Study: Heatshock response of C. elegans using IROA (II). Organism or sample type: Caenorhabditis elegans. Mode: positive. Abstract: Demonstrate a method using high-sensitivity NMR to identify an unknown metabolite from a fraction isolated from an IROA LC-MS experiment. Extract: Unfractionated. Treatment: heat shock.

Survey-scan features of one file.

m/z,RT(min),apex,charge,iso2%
182.9852,0.03,1.7e7,1,43
287.8887,0.03,1.2e7,-,-
160.9895,0.03,1.1e7,1,-
139.9634,0.03,8.1e6,1,12
161.9696,0.03,8.0e6,-,-
164.9481,0.03,7.9e6,-,-
202.0161,0.03,7.4e6,-,-
157.9740,0.03,5.4e6,-,-
150.9689,0.03,4.7e6,-,-
132.9584,0.03,4.6e6,-,-
146.9375,0.03,4.0e6,-,-
90.9477,0.03,3.8e6,-,-
163.9649,0.03,3.6e6,-,-
186.9810,0.03,3.0e6,-,-
116.9474,0.03,3.0e6,-,-
134.9579,0.03,2.4e6,-,-
117.9586,0.03,2.3e6,-,-
100.9318,0.03,2.2e6,-,-
173.9849,0.03,2.1e6,-,-
246.8622,0.03,1.8e6,-,-
187.9641,0.03,1.7e6,-,-
131.9744,0.03,5.1e6,-,-
200.9724,0.03,4.8e6,-,-
140.9618,0.03,2.6e6,1,106
144.9822,0.03,2.4e6,-,-
117.9458,0.03,1.6e6,-,-
172.9774,0.04,1.7e6,-,-
100.0757,0.14,1.6e7,-,-
84.0808,0.16,1.8e7,-,-
100.0757,0.23,1.6e7,-,-
157.0836,0.23,3.4e6,-,-
84.0808,0.29,1.9e7,-,-
84.0809,0.31,1.8e7,-,-
88.0757,0.31,8.3e6,-,-
100.0757,0.31,1.6e7,1,-
120.9809,0.56,2.5e6,-,-
143.9969,0.60,2.6e6,-,-
148.9758,0.61,1.8e6,-,-
100.0757,0.65,1.6e7,-,-
100.0757,0.68,1.6e7,-,-
